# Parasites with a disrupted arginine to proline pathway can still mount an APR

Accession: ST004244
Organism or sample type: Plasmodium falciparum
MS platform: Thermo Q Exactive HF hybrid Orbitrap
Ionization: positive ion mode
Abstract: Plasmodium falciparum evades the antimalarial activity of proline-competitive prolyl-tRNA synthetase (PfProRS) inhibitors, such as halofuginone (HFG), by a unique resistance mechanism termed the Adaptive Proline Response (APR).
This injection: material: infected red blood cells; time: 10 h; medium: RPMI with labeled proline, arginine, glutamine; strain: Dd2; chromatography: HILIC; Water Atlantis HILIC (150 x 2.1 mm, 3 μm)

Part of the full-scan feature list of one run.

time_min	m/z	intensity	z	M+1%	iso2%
3.41	195.087	9.0e5	-	-	-
3.41	97.039	8.6e5	-	-	-
3.42	158.027	1.1e6	-	-	-
3.42	216.085	7.1e5	-	-	-
3.44	196.169	2.9e6	-	-	-
3.44	187.225	7.1e5	-	-	-
3.44	102.128	6.2e5	-	-	-
3.45	158.027	1.3e6	-	-	-
3.45	100.075	3.0e6	-	-	-
3.45	356.066	8.3e5	-	-	-
3.46	100.076	2.8e6	-	-	-
3.46	118.065	4.6e5	-	-	-
3.47	114.091	7.1e5	-	-	-
3.49	187.225	7.7e5	-	-	-
3.49	163.133	5.9e5	-	-	-
3.49	347.123	5.1e5	-	-	-
3.49	118.065	4.9e5	-	-	-
3.49	114.091	2.2e6	-	-	-
3.49	125.090	1.1e6	-	-	-
3.50	158.027	1.1e6	-	-	-
3.51	170.081	7.3e5	1	10	-
3.51	197.173	3.8e5	-	-	-
3.51	250.987	1.7e6	-	-	-
3.51	152.070	4.8e5	-	-	-
3.52	158.027	1.1e6	-	-	-
3.52	100.075	3.0e6	-	-	-
3.54	195.088	9.9e5	-	-	-
3.54	118.065	5.0e5	-	-	-
3.55	141.000	4.9e5	-	-	-
3.56	195.087	9.9e5	-	-	-
3.57	125.090	6.7e5	-	-	-
3.58	195.088	9.4e5	-	-	-
3.58	197.173	4.1e5	-	-	-
3.59	170.081	6.7e5	-	-	-
3.59	118.065	5.8e5	-	-	-
3.60	250.987	1.8e6	-	-	-
3.60	102.128	5.9e5	-	-	-
3.61	100.075	3.0e6	-	-	-
3.61	196.169	3.0e6	-	-	-
3.62	100.075	3.0e6	-	-	-
3.63	152.070	3.9e5	-	-	-
3.65	118.065	5.2e5	-	-	-
3.66	211.071	8.5e5	-	-	-
3.66	125.091	6.9e5	-	-	-
3.66	227.175	4.0e5	-	-	-
3.67	158.027	1.2e6	-	-	-
3.69	141.000	4.9e5	-	-	-
3.70	196.169	2.9e6	-	-	-
3.70	211.071	1.1e6	-	-	-
3.70	187.225	9.3e5	-	-	-
3.71	250.987	2.0e6	-	-	-
3.71	195.087	9.7e5	-	-	-
3.71	118.065	5.6e5	-	-	-
3.72	100.075	2.9e6	-	-	-
3.76	187.225	9.3e5	-	-	-
3.77	196.169	2.7e6	-	-	-
3.78	187.225	1.1e6	-	-	-
3.79	195.087	8.9e5	-	-	-
3.80	100.075	3.1e6	-	-	-
3.80	158.027	1.2e6	-	-	-
3.80	141.000	4.6e5	-	-	-
3.80	163.133	6.3e5	-	-	-
3.81	123.055	2.5e6	-	-	-
3.81	187.225	1.1e6	-	-	-
3.82	211.071	1.4e6	-	-	-
3.83	100.076	3.0e6	-	-	-
3.83	692.227	5.6e5	1	40	11
3.83	745.231	4.0e5	1	40	28
3.84	215.048	6.2e5	-	-	-
3.85	170.081	8.6e5	-	-	-
3.86	118.065	4.8e5	-	-	-
3.86	177.043	4.2e5	-	-	-
3.87	158.027	1.0e6	-	-	-
3.87	163.133	6.0e5	-	-	-
3.87	211.071	1.4e6	-	-	-
3.87	170.081	1.1e6	-	-	-
3.88	265.003	8.6e5	-	-	-
3.88	197.173	4.0e5	1	10	-
3.88	100.075	2.8e6	-	-	-
3.89	118.065	5.2e5	-	-	-
3.90	100.075	2.8e6	-	-	-
3.90	158.027	1.1e6	-	-	-
3.91	199.188	5.2e5	-	-	-
3.91	163.133	5.7e5	-	-	-
3.92	196.169	2.7e6	-	-	-
3.92	118.065	4.8e5	-	-	-
3.93	170.081	1.3e6	-	-	-
3.93	195.087	7.2e5	-	-	-
3.94	211.071	6.9e5	-	-	-
3.95	151.096	6.5e5	-	-	-
3.96	158.027	1.2e6	-	-	-
3.96	118.065	5.1e5	-	-	-
3.97	141.000	4.6e5	-	-	-
3.97	195.087	6.8e5	-	-	-
3.98	177.043	4.0e5	-	-	-
3.98	170.081	1.3e6	-	-	-
3.98	118.065	4.5e5	-	-	-
3.99	195.087	6.7e5	-	-	-
4.00	196.169	2.6e6	-	-	-
4.00	151.096	1.0e6	-	-	-
4.01	177.043	4.8e5	-	-	-
4.01	114.091	2.2e6	1	7	-
4.01	195.087	6.0e5	-	-	-
4.02	100.075	2.9e6	-	-	-
4.02	158.027	1.1e6	-	-	-
4.03	170.081	1.1e6	-	-	-
4.04	118.065	5.5e5	-	-	-
4.05	196.169	2.8e6	-	-	-
4.05	114.091	1.9e6	-	-	-
4.05	151.096	1.2e6	-	-	-
4.05	195.087	6.8e5	-	-	-
4.05	163.133	6.0e5	-	-	-
4.05	199.188	5.4e5	-	-	-
4.08	100.075	2.8e6	-	-	-
4.08	177.043	5.6e5	-	-	-
4.09	158.027	1.1e6	-	-	-
4.09	195.087	6.3e5	-	-	-
4.09	118.065	5.3e5	-	-	-
4.10	163.133	6.1e5	-	-	-
4.11	114.091	1.3e6	-	-	-
4.12	347.123	1.4e6	1	20	-
4.12	348.107	4.2e5	1	23	-
4.12	179.040	5.0e5	-	-	-
4.14	196.169	2.6e6	-	-	-
4.14	151.096	9.9e5	-	-	-
4.14	177.043	6.0e5	-	-	-
4.14	179.040	5.4e5	-	-	-
4.15	279.092	1.2e6	-	-	-
4.16	141.000	4.5e5	-	-	-
4.17	100.075	2.6e6	-	-	-
4.17	118.065	4.9e5	-	-	-
4.17	196.169	2.5e6	-	-	-
4.17	123.055	7.5e5	-	-	-
4.17	151.096	7.5e5	-	-	-
4.17	121.040	5.6e5	-	-	-
4.18	163.133	5.6e5	-	-	-
4.18	179.040	5.4e5	-	-	-
4.18	130.159	4.9e5	-	-	-
4.19	118.065	5.6e5	-	-	-
4.19	279.092	1.1e6	-	-	-
4.19	151.096	5.5e5	-	-	-
4.22	187.225	3.0e6	-	-	-
4.22	158.027	1.2e6	-	-	-
4.23	179.040	5.5e5	-	-	-
4.24	196.169	2.5e6	-	-	-
4.24	114.091	6.9e5	-	-	-
4.24	618.154	5.1e5	-	-	-
4.25	199.189	4.6e5	-	-	-
4.25	141.000	4.3e5	-	-	-
4.25	654.131	3.9e5	1	37	-
4.26	250.987	1.4e6	-	-	-
4.26	139.050	1.4e6	1	8	2
4.26	158.027	1.3e6	-	-	-
4.26	118.065	5.6e5	-	-	-
4.27	121.040	8.9e5	-	-	-
4.27	179.040	6.6e5	-	-	-
4.27	177.043	6.3e5	-	-	-
4.27	195.087	5.1e5	-	-	-
4.27	199.189	4.7e5	-	-	-
4.28	158.027	1.6e6	-	-	-
4.28	141.000	5.5e5	-	-	-
4.29	163.133	5.8e5	-	-	-
4.29	196.169	2.5e6	-	-	-
4.30	139.050	9.2e5	-	-	-
4.31	118.065	5.9e5	-	-	-
4.31	177.043	5.7e5	-	-	-
4.31	141.000	4.8e5	-	-	-
4.33	196.169	2.4e6	-	-	-
4.33	202.216	4.1e5	-	-	-
4.33	100.075	2.7e6	-	-	-
4.33	141.000	4.9e5	-	-	-
4.34	179.040	5.8e5	-	-	-
4.34	118.065	6.4e5	-	-	-
4.35	100.075	2.4e6	-	-	-
4.35	158.027	1.9e6	-	-	-
4.37	650.180	1.8e6	1	37	8
4.37	703.183	8.0e5	1	38	29
4.37	179.040	5.6e5	-	-	-
4.37	163.133	5.6e5	-	-	-
4.39	195.087	4.5e5	-	-	-
4.39	118.065	7.0e5	-	-	-
4.40	158.027	1.8e6	-	-	-
4.40	216.085	9.7e5	-	-	-
4.40	141.000	6.6e5	-	-	-
4.42	179.040	5.5e5	-	-	-
4.42	114.091	4.6e5	-	-	-
4.42	195.122	1.9e6	-	-	-
4.42	202.216	4.7e5	-	-	-
4.43	118.065	7.1e5	-	-	-
4.43	177.043	5.4e5	-	-	-
4.44	216.085	9.7e5	-	-	-
4.44	196.169	2.4e6	-	-	-
4.45	298.096	6.5e5	1	13	-
4.46	141.000	6.3e5	-	-	-
4.46	158.027	2.0e6	-	-	-
4.47	196.169	2.4e6	-	-	-
4.47	314.091	4.1e5	1	17	-
4.47	130.159	1.7e6	-	-	-
4.47	202.216	4.8e5	-	-	-
4.48	196.169	2.5e6	-	-	-
4.48	163.133	6.0e5	-	-	-
4.49	202.216	5.6e5	-	-	-
4.51	158.027	2.5e6	-	-	-
4.51	216.085	1.3e6	-	-	-
4.53	100.075	2.8e6	-	-	-
4.53	202.216	5.8e5	-	-	-
4.54	118.065	9.0e5	-	-	-
4.54	100.075	2.7e6	-	-	-
4.54	179.040	4.6e5	-	-	-
4.56	130.159	2.0e6	-	-	-
4.56	141.000	8.9e5	-	-	-
4.56	177.043	4.2e5	-	-	-
4.57	196.169	2.4e6	-	-	-
4.57	198.185	3.5e6	-	-	-
4.57	141.000	8.0e5	-	-	-
4.58	125.090	9.0e5	-	-	-
4.60	125.090	8.7e5	-	-	-
4.60	177.043	4.2e5	-	-	-
4.61	158.027	2.4e6	-	-	-
4.61	216.085	1.3e6	-	-	-
4.61	118.065	9.4e5	-	-	-
4.61	130.159	2.6e6	-	-	-
4.61	202.216	7.1e5	-	-	-
4.62	196.169	2.5e6	-	-	-
4.62	141.000	8.5e5	1	9	-
4.62	118.065	1.0e6	-	-	-
4.63	158.027	2.6e6	1	7	-
4.63	118.065	8.9e5	-	-	-
4.63	197.173	3.8e5	-	-	-
4.64	100.075	2.6e6	-	-	-
4.64	163.133	6.2e5	-	-	-
4.65	130.159	3.2e6	-	-	-
4.65	139.050	7.3e5	-	-	-
4.65	186.217	4.6e5	-	-	-
4.66	158.027	2.6e6	-	-	-
4.66	216.085	1.4e6	-	-	-
4.66	141.000	9.4e5	-	-	-
4.67	550.628	5.9e5	1	42	9
4.68	130.159	3.4e6	-	-	-
4.68	196.169	2.5e6	-	-	-
4.68	125.090	7.5e5	1	3	-
4.70	139.050	1.3e6	-	-	-
4.70	150.055	1.1e6	-	-	-
4.71	141.000	9.0e5	-	-	-
4.71	125.090	6.6e5	1	4	-
4.72	118.065	9.0e5	-	-	-
4.73	186.216	6.1e5	-	-	-
4.73	186.217	5.8e5	-	-	-
4.73	177.043	5.1e5	-	-	-
4.73	202.216	1.3e6	-	-	-
4.74	196.169	2.4e6	-	-	-
4.74	158.027	2.6e6	-	-	-
4.74	216.085	1.3e6	-	-	-
4.74	118.065	1.1e6	-	-	-
4.74	151.058	7.5e5	1	5	-
4.75	188.228	6.2e5	-	-	-
4.76	168.065	4.8e5	-	-	-
4.77	125.090	5.6e5	-	-	-
4.77	158.027	2.5e6	-	-	-
4.77	141.000	9.0e5	-	-	-
4.77	326.377	4.9e5	1	22	-
4.79	158.027	2.8e6	-	-	-
4.79	202.216	1.5e6	-	-	-
4.80	196.169	2.4e6	-	-	-
4.80	360.361	5.7e5	1	25	-
4.80	118.065	1.0e6	-	-	-
4.80	298.346	5.8e5	1	20	-
4.80	179.040	5.3e5	-	-	-
4.82	358.330	6.6e5	1	23	-
4.82	163.133	6.5e5	-	-	-
4.82	272.294	5.9e5	-	-	-
4.82	286.273	4.9e5	1	23	13
4.82	187.219	4.5e5	-	-	-
4.82	316.284	4.3e5	-	-	-
4.83	100.075	2.7e6	-	-	-
4.84	196.169	2.5e6	-	-	-
4.84	304.299	1.9e6	1	22	-
4.86	118.065	9.0e5	-	-	-
4.86	187.219	6.2e5	1	17	-
4.87	198.185	3.2e6	-	-	-
4.87	202.216	2.6e6	1	12	-
4.88	330.299	2.2e6	1	20	-
4.88	216.085	1.4e6	-	-	-
4.88	169.069	1.1e6	-	-	-
4.88	151.058	8.7e5	-	-	-
4.88	187.219	7.9e5	1	13	-
4.88	304.284	7.4e5	-	-	-
4.88	300.289	4.8e5	1	21	-
4.88	100.075	2.5e6	-	-	-
4.88	118.065	8.7e5	-	-	-
4.88	198.185	3.4e6	-	-	-
4.88	244.263	2.0e6	-	-	-
4.88	239.148	7.5e5	-	-	-
4.88	179.040	5.8e5	-	-	-
4.90	198.185	3.2e6	-	-	-
4.91	100.075	2.5e6	-	-	-
4.91	216.085	1.3e6	-	-	-
4.92	196.169	2.2e6	-	-	-
4.92	287.043	4.3e5	-	-	-
4.92	177.043	6.6e5	-	-	-
4.92	179.040	5.9e5	-	-	-
4.92	187.144	5.8e5	-	-	-
4.92	187.060	4.3e5	-	-	-
4.92	169.049	3.9e5	-	-	-
4.92	102.128	3.8e5	-	-	-
4.93	158.027	2.5e6	-	-	-
4.93	198.185	3.3e6	-	-	-
4.93	196.169	2.2e6	-	-	-
4.93	497.059	6.0e5	-	-	-
4.94	137.046	2.3e6	-	-	-
4.94	131.162	6.8e5	1	6	-
4.94	144.982	1.0e6	-	-	-
4.95	97.028	4.2e5	-	-	-
4.95	246.042	3.8e5	-	-	-
4.96	146.980	5.7e5	-	-	-
4.96	163.133	5.8e5	-	-	-
4.97	144.982	1.6e6	-	-	-
4.97	146.980	6.7e5	1	6	-
4.97	138.049	2.2e6	-	-	-
4.97	444.055	1.1e6	-	-	-
4.97	97.028	5.7e5	-	-	-
4.98	198.185	3.1e6	-	-	-
4.98	158.096	4.4e5	1	11	-
4.99	198.097	5.9e5	-	-	-
5.00	196.169	2.1e6	-	-	-
5.00	138.043	9.8e5	-	-	-
5.00	179.040	6.0e5	-	-	-
5.00	187.225	9.6e5	-	-	-
5.00	141.000	7.4e5	-	-	-
5.01	118.065	7.9e5	-	-	-
5.02	179.040	6.7e5	-	-	-
5.02	143.118	5.3e5	-	-	-
5.02	138.043	1.4e6	1	5	-
5.02	285.046	6.9e5	-	-	-
5.02	85.028	4.2e5	-	-	-
5.03	122.096	4.9e5	-	-	-
5.04	196.169	2.1e6	-	-	-
5.04	141.000	8.3e5	-	-	-
5.04	118.065	7.4e5	-	-	-
5.05	97.028	4.8e5	-	-	-
5.05	85.028	4.0e5	-	-	-
5.05	102.127	4.8e5	-	-	-
5.05	122.096	6.3e5	-	-	-
5.06	198.185	3.1e6	-	-	-
5.07	165.113	9.0e5	-	-	-
5.07	102.127	4.5e5	-	-	-
5.07	179.040	7.0e5	-	-	-
5.08	158.027	1.9e6	1	6	-
5.08	709.071	4.8e5	-	-	-
5.08	180.086	4.5e5	-	-	-
5.08	198.097	9.0e5	-	-	-
5.08	499.056	8.2e5	-	-	-
5.08	501.053	6.0e5	-	-	-
5.08	711.068	1.0e6	-	-	-
5.09	102.128	4.6e5	-	-	-
5.09	180.086	3.9e5	1	11	-
5.11	713.065	1.1e6	1	11	83
5.11	336.052	9.9e5	-	-	-
5.11	448.050	8.0e5	-	-	-
5.11	177.043	7.7e5	-	-	-
5.11	179.040	7.2e5	-	-	-
5.11	342.043	6.5e5	-	-	-
5.11	187.225	5.0e5	-	-	-
5.11	338.049	2.0e6	-	-	-
5.11	340.046	1.5e6	-	-	-
5.11	446.052	1.3e6	-	-	-
5.11	122.096	7.4e5	-	-	-
5.11	169.049	5.8e5	-	-	-
5.11	717.059	5.3e5	1	7	-
5.11	393.049	5.0e5	-	-	-
5.11	391.052	4.8e5	-	-	-
5.11	442.058	4.5e5	-	-	-
5.11	283.049	3.9e5	-	-	-
5.12	198.185	2.9e6	-	-	-
5.12	143.118	8.8e5	-	-	-
5.13	97.028	8.8e5	-	-	-
5.14	168.065	1.1e6	-	-	-
5.14	441.239	6.2e5	1	29	-
5.15	203.052	4.3e5	-	-	-
5.15	169.049	1.2e6	-	-	-
5.15	742.536	2.2e6	1	43	7
5.15	143.118	7.4e5	-	-	-
5.15	738.505	4.9e5	1	46	-
5.15	725.510	4.4e5	1	44	12
5.16	714.505	1.8e6	1	44	-
5.16	240.107	1.1e6	-	-	-
5.16	165.113	1.1e6	-	-	-
5.16	198.097	8.2e5	1	8	-
5.16	740.521	7.1e5	1	42	-
5.16	697.478	4.1e5	1	39	-
5.16	125.090	4.0e5	-	-	-
5.16	718.536	1.6e6	1	46	-
5.16	158.027	1.5e6	-	-	-
5.16	716.521	1.0e6	1	43	-
5.16	720.553	6.5e5	-	-	-
5.16	393.239	4.3e5	1	24	-
5.18	690.504	2.9e6	1	40	-
5.18	692.520	2.7e6	1	41	9
5.18	605.550	7.6e5	1	43	11
5.19	198.185	2.8e6	-	-	-
